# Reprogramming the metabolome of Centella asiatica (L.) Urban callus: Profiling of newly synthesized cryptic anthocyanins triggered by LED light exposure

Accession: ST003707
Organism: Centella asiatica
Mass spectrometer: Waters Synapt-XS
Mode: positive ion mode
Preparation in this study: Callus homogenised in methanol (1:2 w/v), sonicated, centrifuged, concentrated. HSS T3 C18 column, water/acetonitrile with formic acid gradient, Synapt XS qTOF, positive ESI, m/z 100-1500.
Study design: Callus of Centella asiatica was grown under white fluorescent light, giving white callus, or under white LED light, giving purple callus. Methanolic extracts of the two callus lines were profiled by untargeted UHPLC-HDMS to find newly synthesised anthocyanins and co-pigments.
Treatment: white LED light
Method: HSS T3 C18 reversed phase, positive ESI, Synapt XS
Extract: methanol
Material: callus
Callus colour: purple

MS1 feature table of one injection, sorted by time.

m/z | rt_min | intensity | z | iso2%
319.250 | 15.43 | 3.1e2 | - | -
600.569 | 15.43 | 2.3e2 | - | -
731.508 | 15.44 | 2.2e2 | - | -
704.577 | 15.45 | 3.5e2 | - | -
355.315 | 15.45 | 2.7e2 | - | -
281.269 | 15.45 | 2.4e2 | - | -
224.149 | 15.45 | 2.0e2 | - | -
599.557 | 15.46 | 5.1e2 | 1 | -
158.170 | 15.46 | 2.0e2 | - | -
704.585 | 15.47 | 4.1e2 | - | -
687.558 | 15.47 | 3.3e2 | - | -
728.587 | 15.47 | 2.7e2 | - | -
267.286 | 15.47 | 2.1e2 | - | -
158.110 | 15.48 | 2.8e2 | - | -
166.111 | 15.49 | 5.3e2 | - | -
731.530 | 15.49 | 2.5e2 | 1 | -
355.313 | 15.49 | 1.9e2 | - | -
688.569 | 15.49 | 1.9e2 | - | -
217.125 | 15.50 | 2.6e2 | - | -
734.544 | 15.50 | 2.3e2 | - | -
705.581 | 15.50 | 1.8e2 | - | -
711.556 | 15.50 | 3.4e2 | - | -
301.097 | 15.50 | 2.7e2 | - | -
179.080 | 15.51 | 2.0e2 | - | -
360.274 | 15.51 | 2.4e2 | - | -
297.274 | 15.51 | 2.0e2 | - | -
289.203 | 15.51 | 1.9e2 | - | -
733.544 | 15.51 | 4.6e2 | - | -
242.305 | 15.51 | 4.6e2 | - | -
710.560 | 15.51 | 3.4e2 | - | -
207.142 | 15.51 | 2.6e2 | - | -
577.551 | 15.51 | 2.6e2 | - | -
342.189 | 15.51 | 1.8e2 | - | -
601.569 | 15.52 | 1.8e2 | - | -
319.251 | 15.52 | 2.6e2 | - | -
227.183 | 15.52 | 2.5e2 | - | -
299.283 | 15.53 | 2.4e2 | - | -
328.280 | 15.53 | 1.9e2 | - | -
577.581 | 15.53 | 1.9e2 | - | -
327.281 | 15.53 | 5.7e2 | - | -
599.566 | 15.53 | 3.9e2 | - | -
600.560 | 15.54 | 2.7e2 | - | -
371.310 | 15.54 | 3.3e2 | 1 | -
207.145 | 15.54 | 2.5e2 | - | -
415.341 | 15.54 | 2.1e2 | - | -
355.313 | 15.54 | 1.9e2 | - | -
601.556 | 15.54 | 1.9e2 | - | -
301.103 | 15.55 | 2.4e2 | - | -
230.161 | 15.55 | 3.9e2 | - | -
577.564 | 15.55 | 2.5e2 | - | -
704.595 | 15.55 | 2.4e2 | - | -
158.168 | 15.55 | 2.3e2 | - | -
705.585 | 15.55 | 1.9e2 | - | -
229.161 | 15.56 | 5.3e2 | - | -
283.284 | 15.56 | 1.8e2 | - | -
704.566 | 15.56 | 2.3e2 | - | -
194.134 | 15.56 | 2.1e2 | - | -
687.541 | 15.56 | 2.4e2 | - | -
342.132 | 15.57 | 5.2e2 | - | -
261.152 | 15.57 | 2.0e2 | - | -
498.384 | 15.57 | 3.2e2 | - | -
228.252 | 15.57 | 3.0e2 | - | -
283.290 | 15.57 | 2.5e2 | - | -
498.399 | 15.57 | 2.0e2 | - | -
476.402 | 15.57 | 1.9e2 | - | -
242.303 | 15.58 | 4.5e2 | - | -
733.535 | 15.58 | 3.3e2 | - | -
230.164 | 15.59 | 3.5e2 | - | -
454.355 | 15.59 | 3.3e2 | - | -
711.544 | 15.59 | 3.1e2 | - | -
711.557 | 15.59 | 4.1e2 | - | -
601.567 | 15.59 | 1.8e2 | 1 | -
319.248 | 15.60 | 1.9e2 | - | -
231.146 | 15.60 | 1.8e2 | - | -
217.124 | 15.61 | 3.7e2 | - | -
360.278 | 15.61 | 2.9e2 | - | -
528.344 | 15.61 | 2.5e2 | - | -
705.596 | 15.61 | 1.9e2 | - | -
283.287 | 15.61 | 1.8e2 | - | -
254.272 | 15.61 | 1.9e2 | - | -
710.545 | 15.62 | 4.3e2 | - | -
731.522 | 15.62 | 2.0e2 | - | -
678.536 | 15.62 | 1.8e2 | - | -
267.294 | 15.62 | 3.6e2 | - | -
734.541 | 15.62 | 2.0e2 | - | -
158.167 | 15.63 | 1.9e2 | - | -
634.504 | 15.64 | 2.7e2 | 1 | -
370.329 | 15.64 | 2.5e2 | - | -
283.294 | 15.64 | 2.1e2 | - | -
731.551 | 15.64 | 2.0e2 | - | -
639.463 | 15.64 | 1.9e2 | 1 | -
705.569 | 15.64 | 1.9e2 | - | -
414.353 | 15.64 | 2.8e2 | 1 | -
464.355 | 15.64 | 2.3e2 | - | -
731.508 | 15.64 | 1.9e2 | - | -
546.446 | 15.65 | 5.0e2 | 1 | -
414.361 | 15.65 | 2.6e2 | 1 | -
420.315 | 15.65 | 2.5e2 | - | -
283.282 | 15.65 | 2.5e2 | - | -
595.442 | 15.65 | 2.5e2 | - | -
502.421 | 15.65 | 3.7e2 | - | -
590.480 | 15.65 | 3.0e2 | - | -
710.537 | 15.66 | 4.0e2 | - | -
551.405 | 15.66 | 4.4e2 | 1 | -
687.549 | 15.66 | 2.4e2 | - | -
207.140 | 15.66 | 2.3e2 | - | -
209.122 | 15.66 | 2.2e2 | - | -
326.192 | 15.66 | 2.0e2 | - | -
687.579 | 15.66 | 1.8e2 | - | -
939.666 | 15.67 | 3.0e2 | - | -
601.574 | 15.67 | 2.5e2 | - | -
577.570 | 15.67 | 2.3e2 | - | -
600.560 | 15.67 | 2.2e2 | - | -
174.144 | 15.68 | 4.6e2 | - | -
733.539 | 15.68 | 4.1e2 | - | -
301.097 | 15.68 | 2.7e2 | - | -
231.151 | 15.68 | 2.2e2 | - | -
577.554 | 15.68 | 2.0e2 | - | -
242.307 | 15.69 | 5.0e2 | 1 | -
261.157 | 15.69 | 1.9e2 | - | -
207.144 | 15.69 | 3.0e2 | - | -
281.275 | 15.69 | 2.2e2 | - | -
601.561 | 15.69 | 2.1e2 | - | -
229.162 | 15.70 | 5.2e2 | - | -
361.299 | 15.70 | 1.9e2 | - | -
230.160 | 15.71 | 3.9e2 | - | -
939.714 | 15.71 | 3.0e2 | - | -
939.685 | 15.71 | 5.0e2 | 1 | -
704.591 | 15.71 | 3.5e2 | - | -
209.119 | 15.71 | 2.6e2 | - | -
939.664 | 15.71 | 3.2e2 | - | -
687.562 | 15.72 | 2.9e2 | 1 | -
355.314 | 15.72 | 2.3e2 | - | -
217.122 | 15.72 | 3.1e2 | - | -
940.711 | 15.72 | 2.1e2 | - | -
735.552 | 15.72 | 1.8e2 | 1 | -
281.271 | 15.72 | 3.9e2 | - | -
710.548 | 15.73 | 4.5e2 | - | -
360.272 | 15.73 | 2.3e2 | - | -
711.573 | 15.73 | 3.6e2 | - | -
425.249 | 15.74 | 5.0e2 | - | -
403.271 | 15.74 | 3.6e2 | - | -
600.560 | 15.74 | 2.8e2 | - | -
734.544 | 15.74 | 1.8e2 | - | -
209.122 | 15.74 | 2.6e2 | - | -
711.552 | 15.74 | 5.3e2 | - | -
601.572 | 15.74 | 3.9e2 | - | -
217.125 | 15.74 | 2.6e2 | - | -
242.306 | 15.74 | 2.4e2 | - | -
733.536 | 15.75 | 4.6e2 | - | -
577.572 | 15.75 | 3.8e2 | - | -
573.543 | 15.75 | 1.9e2 | - | -
355.323 | 15.75 | 1.9e2 | - | -
577.562 | 15.75 | 4.6e2 | 1 | -
199.198 | 15.75 | 4.1e2 | - | -
601.591 | 15.75 | 2.4e2 | - | -
688.555 | 15.75 | 2.3e2 | - | -
297.272 | 15.75 | 2.0e2 | - | -
337.301 | 15.76 | 4.3e2 | 1 | -
939.673 | 15.76 | 2.5e2 | - | -
179.081 | 15.76 | 2.0e2 | - | -
311.333 | 15.76 | 2.8e2 | - | -
733.548 | 15.76 | 2.6e2 | - | -
705.593 | 15.76 | 2.3e2 | 1 | -
340.311 | 15.76 | 1.8e2 | - | -
340.316 | 15.77 | 2.6e2 | - | -
934.727 | 15.77 | 2.1e2 | 1 | -
165.127 | 15.77 | 2.7e2 | - | -
729.575 | 15.77 | 1.8e2 | - | -
687.551 | 15.78 | 5.2e2 | - | -
732.631 | 15.78 | 2.1e2 | - | -
728.580 | 15.78 | 2.7e2 | 1 | 35
247.185 | 15.78 | 2.4e2 | - | -
601.568 | 15.80 | 4.5e2 | - | -
728.593 | 15.80 | 3.4e2 | - | -
297.267 | 15.80 | 3.4e2 | - | -
705.583 | 15.80 | 3.1e2 | 1 | -
281.272 | 15.80 | 3.0e2 | - | -
209.125 | 15.80 | 2.8e2 | - | -
732.617 | 15.80 | 2.4e2 | 1 | -
705.609 | 15.80 | 2.2e2 | - | -
231.147 | 15.80 | 2.1e2 | - | -
934.741 | 15.80 | 1.9e2 | - | -
561.451 | 15.80 | 2.0e2 | - | -
577.575 | 15.81 | 3.8e2 | - | -
179.079 | 15.81 | 1.9e2 | - | -
934.707 | 15.81 | 1.9e2 | - | -
600.525 | 15.81 | 4.8e2 | 1 | -
600.510 | 15.81 | 4.0e2 | - | -
239.172 | 15.82 | 2.5e2 | - | -
167.111 | 15.82 | 2.2e2 | - | -
268.297 | 15.82 | 1.8e2 | - | -
709.568 | 15.82 | 1.8e2 | - | -
517.421 | 15.83 | 2.5e2 | - | -
934.724 | 15.83 | 2.5e2 | - | -
447.394 | 15.83 | 2.0e2 | - | -
407.373 | 15.84 | 5.3e2 | - | -
385.328 | 15.84 | 3.8e2 | - | -
195.140 | 15.84 | 3.3e2 | - | -
561.447 | 15.84 | 2.3e2 | - | -
280.286 | 15.84 | 4.6e2 | - | -
601.578 | 15.84 | 4.2e2 | - | -
601.556 | 15.84 | 4.1e2 | 1 | -
557.489 | 15.84 | 4.0e2 | - | -
228.250 | 15.84 | 3.8e2 | - | -
473.386 | 15.84 | 4.5e2 | - | -
644.551 | 15.84 | 3.5e2 | - | -
336.351 | 15.84 | 3.0e2 | - | -
425.405 | 15.84 | 2.9e2 | - | -
269.282 | 15.84 | 2.2e2 | - | -
565.394 | 15.84 | 2.0e2 | - | -
578.573 | 15.84 | 1.8e2 | - | -
732.608 | 15.85 | 1.8e2 | - | -
513.466 | 15.85 | 4.2e2 | - | -
385.322 | 15.85 | 3.9e2 | 1 | -
469.429 | 15.85 | 3.4e2 | - | -
1128.771 | 15.85 | 2.1e2 | 1 | -
539.473 | 15.85 | 1.8e2 | - | -
380.370 | 15.85 | 4.6e2 | 1 | -
495.433 | 15.85 | 3.7e2 | 1 | -
705.595 | 15.85 | 1.9e2 | - | -
451.400 | 15.86 | 5.0e2 | - | -
577.557 | 15.86 | 4.8e2 | - | -
280.193 | 15.86 | 2.0e2 | - | -
601.568 | 15.86 | 3.8e2 | - | -
1040.695 | 15.86 | 3.5e2 | - | -
1084.771 | 15.86 | 2.7e2 | 1 | 44
209.122 | 15.86 | 2.6e2 | - | -
1128.793 | 15.86 | 1.9e2 | - | -
407.377 | 15.87 | 5.7e2 | 1 | -
451.405 | 15.87 | 5.0e2 | 1 | -
283.200 | 15.87 | 2.5e2 | - | -
314.305 | 15.87 | 2.4e2 | - | -
1085.756 | 15.87 | 2.2e2 | 1 | -
364.350 | 15.87 | 2.2e2 | - | -
711.552 | 15.88 | 3.7e2 | - | -
1042.731 | 15.88 | 1.8e2 | 1 | -
1040.726 | 15.88 | 4.8e2 | - | -
953.711 | 15.88 | 2.1e2 | - | -
207.142 | 15.88 | 4.7e2 | - | -
997.684 | 15.88 | 4.5e2 | 1 | 14
979.665 | 15.88 | 2.0e2 | - | -
979.699 | 15.88 | 1.8e2 | - | -
997.715 | 15.89 | 4.0e2 | - | -
355.313 | 15.89 | 2.1e2 | - | -
957.604 | 15.89 | 2.1e2 | - | -
338.312 | 15.89 | 1.8e2 | - | -
600.554 | 15.89 | 5.4e2 | - | -
891.617 | 15.89 | 2.8e2 | - | -
268.295 | 15.89 | 2.7e2 | - | -
936.644 | 15.89 | 1.8e2 | 1 | -
953.645 | 15.90 | 4.8e2 | 1 | 12
174.147 | 15.90 | 5.0e2 | - | -
935.618 | 15.90 | 2.6e2 | - | -
167.114 | 15.90 | 1.8e2 | - | -
688.556 | 15.90 | 3.2e2 | - | -
388.372 | 15.90 | 2.4e2 | - | -
892.619 | 15.90 | 2.1e2 | - | -
954.693 | 15.90 | 2.0e2 | - | -
644.546 | 15.90 | 1.8e2 | - | -
935.639 | 15.91 | 2.7e2 | - | -
865.618 | 15.91 | 4.1e2 | - | -
847.569 | 15.92 | 3.2e2 | - | -
520.481 | 15.92 | 2.0e2 | - | -
469.429 | 15.92 | 1.8e2 | - | -
476.438 | 15.93 | 3.6e2 | 1 | -
688.568 | 15.93 | 2.9e2 | - | -
866.602 | 15.93 | 2.1e2 | - | -
847.609 | 15.93 | 1.9e2 | - | -
451.403 | 15.93 | 3.3e2 | - | -
803.526 | 15.93 | 2.5e2 | 1 | -
495.445 | 15.93 | 2.2e2 | - | -
495.430 | 15.93 | 2.0e2 | - | -
777.541 | 15.93 | 2.3e2 | 1 | -
848.577 | 15.93 | 1.9e2 | 1 | -
803.551 | 15.94 | 3.2e2 | - | -
380.372 | 15.94 | 4.1e2 | 1 | -
432.401 | 15.94 | 3.4e2 | - | -
385.326 | 15.94 | 2.4e2 | - | -
385.320 | 15.94 | 2.1e2 | - | -
432.418 | 15.95 | 2.7e2 | - | -
338.305 | 15.95 | 2.3e2 | - | -
759.529 | 15.95 | 1.8e2 | - | -
776.561 | 15.95 | 4.7e2 | - | -
407.373 | 15.95 | 4.2e2 | - | -
776.523 | 15.95 | 3.9e2 | - | -
715.487 | 15.95 | 2.1e2 | - | -
578.560 | 15.95 | 1.9e2 | - | -
712.559 | 15.95 | 2.9e2 | 1 | -
688.471 | 15.95 | 2.6e2 | - | -
732.514 | 15.96 | 4.3e2 | 1 | -
209.120 | 15.96 | 2.8e2 | - | -
231.145 | 15.96 | 2.6e2 | - | -
244.138 | 15.96 | 2.3e2 | - | -
281.273 | 15.96 | 4.1e2 | - | -
283.288 | 15.96 | 5.6e2 | - | -
776.545 | 15.96 | 3.1e2 | - | -
688.557 | 15.96 | 2.1e2 | 1 | -
733.534 | 15.96 | 2.0e2 | 1 | -
671.453 | 15.96 | 2.0e2 | - | -
688.496 | 15.97 | 2.2e2 | 1 | -
600.568 | 15.97 | 4.0e2 | - | -
486.295 | 15.97 | 2.2e2 | - | -
174.143 | 15.98 | 5.7e2 | - | -
363.199 | 15.98 | 2.5e2 | - | -
644.453 | 15.98 | 2.3e2 | 1 | -
363.204 | 15.98 | 2.6e2 | - | -
231.140 | 15.98 | 2.0e2 | - | -
283.290 | 15.98 | 4.8e2 | - | -
158.168 | 15.98 | 4.1e2 | - | -
704.563 | 15.98 | 1.9e2 | - | -
268.290 | 15.99 | 3.2e2 | - | -
230.162 | 15.99 | 2.9e2 | - | -
195.140 | 15.99 | 2.0e2 | - | -
687.567 | 15.99 | 3.3e2 | - | -
354.316 | 16.00 | 5.6e2 | - | -
256.285 | 16.00 | 2.3e2 | - | -
577.574 | 16.00 | 3.9e2 | - | -
207.143 | 16.01 | 5.6e2 | - | -
199.197 | 16.01 | 4.8e2 | - | -
268.294 | 16.01 | 2.4e2 | - | -
195.137 | 16.01 | 2.0e2 | - | -
198.168 | 16.01 | 2.5e2 | - | -
600.553 | 16.01 | 2.4e2 | - | -
230.159 | 16.02 | 2.8e2 | - | -
158.110 | 16.02 | 2.8e2 | - | -
179.080 | 16.02 | 2.3e2 | - | -
158.166 | 16.03 | 3.8e2 | - | -
158.112 | 16.06 | 2.3e2 | - | -
199.197 | 16.08 | 2.9e2 | - | -
377.250 | 16.08 | 2.2e2 | - | -
200.182 | 16.09 | 2.8e2 | - | -
279.183 | 16.09 | 1.8e2 | - | -
297.314 | 16.11 | 2.1e2 | - | -
256.285 | 16.12 | 2.6e2 | - | -
570.501 | 16.12 | 2.3e2 | - | -
482.438 | 16.12 | 3.1e2 | - | -
526.480 | 16.14 | 4.6e2 | - | -
438.421 | 16.14 | 3.1e2 | - | -
614.535 | 16.14 | 2.0e2 | - | -
482.454 | 16.15 | 3.5e2 | - | -
438.416 | 16.16 | 2.1e2 | - | -
279.120 | 16.25 | 3.4e2 | - | -
311.333 | 16.29 | 2.2e2 | - | -
270.300 | 16.30 | 3.5e2 | - | -
279.118 | 16.46 | 2.7e2 | - | -
279.117 | 16.65 | 2.2e2 | - | -
279.113 | 16.78 | 2.0e2 | - | -
279.116 | 17.51 | 1.8e2 | - | -
279.112 | 17.60 | 2.0e2 | - | -
359.274 | 17.92 | 3.2e2 | - | -
229.162 | 17.98 | 3.2e2 | - | -
471.288 | 17.98 | 5.4e2 | - | -
263.114 | 17.98 | 4.7e2 | - | -
189.130 | 17.98 | 4.4e2 | - | -
124.097 | 17.98 | 4.3e2 | - | -
429.271 | 17.98 | 3.3e2 | - | -
287.184 | 17.98 | 2.7e2 | - | -
261.153 | 17.98 | 2.2e2 | - | -
246.155 | 17.99 | 4.9e2 | - | -
731.525 | 17.99 | 4.0e2 | - | -
148.100 | 17.99 | 4.0e2 | - | -
182.157 | 17.99 | 3.8e2 | - | -
704.569 | 17.99 | 2.3e2 | - | -
185.643 | 17.99 | 3.7e2 | - | -
167.111 | 17.99 | 2.9e2 | - | -
705.583 | 17.99 | 2.6e2 | - | -
306.231 | 17.99 | 2.4e2 | - | -
733.525 | 17.99 | 2.3e2 | - | -
186.001 | 18.00 | 1.8e2 | - | -
125.997 | 18.00 | 4.3e2 | - | -
209.121 | 18.00 | 3.8e2 | - | -
599.553 | 18.00 | 3.7e2 | 1 | 34
725.488 | 18.00 | 1.8e2 | - | -
223.035 | 18.01 | 5.1e2 | - | -
219.001 | 18.01 | 3.9e2 | - | -
424.804 | 18.01 | 3.7e2 | 2 | -
190.996 | 18.01 | 3.4e2 | - | -
217.127 | 18.01 | 3.2e2 | - | -
404.284 | 18.01 | 3.0e2 | 2 | -
725.505 | 18.01 | 2.5e2 | 1 | -
201.990 | 18.01 | 2.4e2 | - | -
140.001 | 18.01 | 2.1e2 | - | -
225.049 | 18.01 | 4.6e2 | - | -
260.034 | 18.01 | 4.2e2 | - | -
207.035 | 18.01 | 3.9e2 | - | -
687.554 | 18.01 | 2.9e2 | 1 | -
306.009 | 18.01 | 2.3e2 | - | -
278.008 | 18.01 | 1.9e2 | - | -
264.979 | 18.02 | 4.0e2 | - | -
233.970 | 18.02 | 2.1e2 | - | -
354.314 | 18.02 | 5.2e2 | - | -
224.009 | 18.02 | 3.9e2 | - | -
216.003 | 18.02 | 2.5e2 | - | -
199.050 | 18.03 | 2.3e2 | - | -
280.120 | 18.03 | 1.8e2 | - | -
306.013 | 18.03 | 2.4e2 | - | -
228.002 | 18.04 | 2.2e2 | - | -
200.005 | 18.05 | 2.1e2 | - | -
576.551 | 18.05 | 1.9e2 | - | -
